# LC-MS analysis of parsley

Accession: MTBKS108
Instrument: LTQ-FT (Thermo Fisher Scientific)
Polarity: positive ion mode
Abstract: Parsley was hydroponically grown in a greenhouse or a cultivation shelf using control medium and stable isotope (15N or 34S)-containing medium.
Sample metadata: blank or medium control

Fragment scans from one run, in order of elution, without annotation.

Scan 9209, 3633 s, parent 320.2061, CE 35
96.988, 11%
101.067, 12%
125.073, 16%
195.161, 33%
256.907, 13%
279.033, 26%
285.213, 36%
289.111, 11%
302.293, 100%
303.230, 62%

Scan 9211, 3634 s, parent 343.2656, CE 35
325.206, 100%

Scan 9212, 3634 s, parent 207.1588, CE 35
89.025, 23%
133.100, 59%
144.978, 34%
151.093, 100%
189.130, 8%

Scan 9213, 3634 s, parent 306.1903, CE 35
96.905, 12%
101.007, 8%
110.951, 9%
113.018, 37%
141.079, 10%
257.049, 18%
265.086, 33%
271.335, 19%
288.142, 65%
289.022, 100%

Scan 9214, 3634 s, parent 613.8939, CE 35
335.065, 29%
346.246, 50%
351.190, 30%
380.684, 39%
399.438, 42%
425.298, 100%
437.217, 52%
508.301, 36%
525.168, 53%
553.414, 29%

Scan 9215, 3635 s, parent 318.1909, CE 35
113.070, 6%
123.079, 7%
127.049, 6%
168.977, 16%
241.073, 5%
269.046, 6%
277.083, 7%
283.053, 30%
300.122, 46%
301.054, 100%

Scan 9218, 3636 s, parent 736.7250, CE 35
439.534, 31%
576.073, 49%
583.315, 34%
676.394, 68%
683.315, 43%
693.501, 36%
694.433, 36%
699.541, 33%
708.499, 73%
725.333, 100%

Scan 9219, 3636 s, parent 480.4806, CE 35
393.206, 25%
403.389, 21%
422.373, 23%
423.211, 17%
436.295, 16%
439.089, 32%
444.312, 18%
451.262, 19%
462.089, 100%
463.018, 68%

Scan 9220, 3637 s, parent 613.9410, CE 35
235.162, 32%
309.131, 34%
335.185, 44%
388.193, 30%
395.072, 53%
427.365, 100%
482.293, 34%
540.324, 39%
569.692, 58%
593.305, 39%

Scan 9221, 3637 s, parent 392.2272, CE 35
149.007, 100%
150.042, 31%
167.003, 13%
260.287, 7%
261.194, 6%
278.899, 17%
280.000, 18%
343.273, 5%
374.290, 19%
375.169, 19%

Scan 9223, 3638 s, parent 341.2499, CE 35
120.999, 5%
209.071, 5%
247.268, 4%
305.275, 5%
323.282, 100%

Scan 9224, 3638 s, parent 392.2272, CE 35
148.916, 100%
150.024, 36%
166.987, 25%
168.053, 9%
279.019, 17%
280.073, 14%
351.036, 8%
356.656, 10%
374.354, 26%
375.291, 19%

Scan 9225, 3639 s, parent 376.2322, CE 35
266.892, 16%
283.092, 15%
319.101, 14%
326.974, 24%
330.401, 15%
334.848, 11%
340.209, 12%
341.137, 23%
358.322, 100%
359.094, 47%

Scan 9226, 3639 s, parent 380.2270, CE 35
147.090, 6%
208.200, 8%
278.184, 6%
321.297, 6%
322.304, 10%
323.696, 10%
334.114, 21%
339.090, 17%
362.239, 100%
363.075, 19%

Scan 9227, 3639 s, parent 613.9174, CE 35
283.009, 31%
311.349, 35%
365.286, 33%
425.249, 33%
481.268, 31%
515.576, 50%
553.534, 41%
568.003, 40%
595.275, 100%
596.273, 81%

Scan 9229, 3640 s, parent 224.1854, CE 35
182.936, 94%
200.859, 5%
206.046, 5%
207.052, 100%
208.099, 28%

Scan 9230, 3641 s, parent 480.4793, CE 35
208.030, 17%
213.078, 21%
357.252, 23%
406.354, 25%
421.254, 26%
434.959, 31%
438.739, 41%
445.245, 44%
462.358, 44%
463.175, 100%

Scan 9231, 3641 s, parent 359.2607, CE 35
260.962, 4%
270.928, 14%
310.119, 5%
313.122, 7%
323.269, 25%
341.235, 100%
342.275, 5%
350.208, 6%

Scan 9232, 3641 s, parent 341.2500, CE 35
209.091, 4%
323.237, 100%

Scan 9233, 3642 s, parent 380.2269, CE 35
282.224, 8%
296.227, 9%
319.796, 8%
320.752, 8%
334.148, 18%
338.175, 9%
344.154, 8%
359.033, 14%
362.282, 100%
363.251, 15%

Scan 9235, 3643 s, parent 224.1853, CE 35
182.862, 95%
200.870, 6%
207.003, 100%
208.079, 29%

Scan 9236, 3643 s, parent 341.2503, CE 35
209.074, 4%
247.314, 5%
305.324, 4%
323.348, 100%

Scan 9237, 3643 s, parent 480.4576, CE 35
168.841, 15%
337.147, 19%
393.151, 26%
422.225, 23%
423.400, 26%
435.428, 25%
439.148, 18%
449.208, 16%
451.246, 17%
462.435, 100%

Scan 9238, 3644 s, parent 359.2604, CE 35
135.148, 5%
313.175, 6%
323.306, 5%
341.241, 100%

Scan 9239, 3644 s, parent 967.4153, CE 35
406.974, 53%
408.074, 100%
931.191, 33%

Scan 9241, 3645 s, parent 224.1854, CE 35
182.837, 97%
200.917, 5%
206.980, 100%
208.098, 28%
209.988, 4%

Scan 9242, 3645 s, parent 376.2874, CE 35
230.876, 44%
235.189, 40%
298.959, 53%
312.708, 63%
316.976, 53%
330.766, 44%
335.053, 40%
341.141, 66%
358.438, 100%
359.125, 80%

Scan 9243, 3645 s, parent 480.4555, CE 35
237.275, 31%
342.970, 30%
417.099, 32%
420.362, 46%
433.884, 39%
439.365, 30%
445.298, 70%
450.337, 35%
462.057, 51%
463.191, 100%

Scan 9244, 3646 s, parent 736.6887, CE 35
273.255, 30%
349.087, 23%
395.019, 46%
525.570, 35%
621.389, 80%
630.061, 28%
673.315, 26%
713.566, 100%
718.740, 36%

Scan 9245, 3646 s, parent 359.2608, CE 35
271.188, 4%
274.729, 5%
313.293, 5%
323.229, 18%
341.214, 100%
342.269, 5%

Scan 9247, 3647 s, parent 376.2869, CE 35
122.899, 18%
246.118, 13%
286.237, 14%
298.870, 17%
307.113, 31%
326.986, 24%
340.334, 44%
341.391, 58%
358.704, 100%
359.384, 31%

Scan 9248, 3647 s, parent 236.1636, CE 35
151.028, 8%
165.983, 100%

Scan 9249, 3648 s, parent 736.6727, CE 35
376.161, 23%
545.283, 81%
673.410, 18%
690.059, 18%
697.945, 51%
701.047, 100%
718.190, 57%
719.025, 47%

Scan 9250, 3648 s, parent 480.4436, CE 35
194.148, 17%
349.131, 26%
359.111, 23%
417.044, 24%
420.409, 19%
428.852, 18%
440.717, 14%
462.258, 86%
463.115, 100%
472.448, 16%

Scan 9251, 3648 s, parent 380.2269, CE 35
260.985, 10%
282.045, 9%
320.101, 12%
327.145, 8%
339.036, 26%
344.348, 13%
348.140, 10%
362.245, 100%
363.200, 21%
371.407, 8%

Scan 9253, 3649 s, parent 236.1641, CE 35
151.012, 7%
166.039, 100%

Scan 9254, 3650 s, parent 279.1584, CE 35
148.965, 37%
192.867, 7%
204.966, 100%
221.204, 21%
235.125, 21%
237.111, 6%
243.202, 10%
261.162, 33%
262.029, 6%
262.890, 8%

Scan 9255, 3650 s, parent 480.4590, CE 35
249.168, 18%
420.512, 23%
423.306, 19%
438.356, 20%
439.833, 22%
444.448, 21%
445.410, 29%
462.322, 100%
463.294, 53%
470.759, 19%

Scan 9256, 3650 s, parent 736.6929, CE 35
289.084, 65%
429.479, 21%
475.177, 30%
601.642, 20%
605.326, 40%
635.533, 31%
664.416, 26%
700.610, 88%
705.446, 100%
717.542, 44%

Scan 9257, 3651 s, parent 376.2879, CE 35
180.926, 10%
213.170, 11%
227.153, 9%
299.201, 32%
331.117, 9%
340.815, 20%
348.259, 19%
349.219, 11%
358.161, 100%
358.902, 78%

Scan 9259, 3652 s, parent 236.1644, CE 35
151.110, 10%
166.013, 100%

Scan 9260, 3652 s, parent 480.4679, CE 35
244.998, 27%
322.364, 27%
337.264, 23%
408.808, 23%
413.243, 28%
421.422, 29%
423.364, 26%
445.051, 38%
462.284, 100%
463.273, 87%

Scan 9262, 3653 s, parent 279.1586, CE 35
123.029, 5%
149.001, 24%
193.013, 12%
204.936, 100%
221.043, 32%
233.199, 10%
235.020, 23%
243.117, 14%
261.133, 17%
263.107, 6%

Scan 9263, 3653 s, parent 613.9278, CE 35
237.061, 32%
354.326, 39%
368.388, 33%
481.304, 38%
553.172, 40%
567.072, 42%
568.255, 51%
579.456, 28%
595.380, 68%
596.335, 100%

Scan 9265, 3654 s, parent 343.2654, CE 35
307.291, 4%
325.210, 100%

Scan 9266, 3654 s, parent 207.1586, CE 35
89.005, 20%
132.989, 50%
145.066, 26%
151.084, 100%
189.197, 7%

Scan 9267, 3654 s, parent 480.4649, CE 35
311.343, 35%
320.058, 21%
335.365, 23%
340.260, 31%
390.469, 28%
423.209, 20%
424.239, 19%
434.471, 39%
462.375, 100%
463.309, 72%

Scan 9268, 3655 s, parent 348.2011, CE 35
124.916, 18%
275.792, 11%
299.189, 35%
304.212, 16%
307.239, 11%
311.806, 17%
313.378, 18%
317.061, 12%
330.252, 80%
331.070, 100%

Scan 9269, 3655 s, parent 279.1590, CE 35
149.008, 29%
167.068, 12%
193.110, 28%
204.956, 100%
219.163, 8%
221.216, 36%
234.976, 30%
253.209, 9%
261.122, 31%
263.111, 12%

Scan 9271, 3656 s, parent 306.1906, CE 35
96.889, 20%
111.038, 15%
113.013, 67%
168.978, 21%
225.004, 22%
264.716, 69%
269.776, 17%
271.133, 30%
288.228, 100%
289.157, 83%

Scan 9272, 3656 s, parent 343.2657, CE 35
307.261, 6%
325.201, 100%

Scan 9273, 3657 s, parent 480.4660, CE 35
268.124, 28%
292.029, 29%
344.305, 21%
389.308, 30%
393.309, 21%
422.998, 70%
434.751, 21%
436.330, 19%
462.170, 100%
463.086, 26%

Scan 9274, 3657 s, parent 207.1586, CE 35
88.954, 20%
106.999, 5%
133.048, 54%
144.959, 33%
150.993, 100%
189.056, 10%

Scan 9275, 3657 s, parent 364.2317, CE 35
123.004, 13%
164.071, 10%
262.306, 9%
276.205, 16%
282.913, 9%
306.186, 12%
315.759, 9%
346.274, 100%
347.246, 40%
355.096, 14%

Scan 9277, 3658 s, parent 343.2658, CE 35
307.160, 5%
324.678, 12%
325.300, 100%

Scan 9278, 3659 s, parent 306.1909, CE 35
96.975, 19%
98.981, 19%
101.052, 16%
113.083, 28%
228.937, 8%
259.980, 10%
264.961, 54%
269.315, 15%
288.213, 100%
289.016, 72%

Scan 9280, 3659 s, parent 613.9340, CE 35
308.913, 91%
411.279, 83%
532.348, 62%
557.084, 77%
567.686, 67%
569.886, 100%
579.135, 96%
594.954, 77%
595.995, 86%
602.090, 76%

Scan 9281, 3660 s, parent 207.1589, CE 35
88.932, 22%
133.009, 47%
145.076, 25%
151.022, 100%
189.050, 7%

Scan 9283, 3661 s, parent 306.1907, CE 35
101.014, 12%
111.032, 21%
113.013, 55%
171.096, 17%
242.889, 22%
257.045, 13%
265.023, 49%
271.130, 43%
288.143, 100%
288.935, 71%

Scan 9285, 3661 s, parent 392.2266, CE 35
148.994, 100%
150.032, 42%
153.053, 6%
166.845, 34%
279.074, 10%
279.998, 25%
343.092, 9%
347.279, 7%
374.328, 24%
375.155, 16%
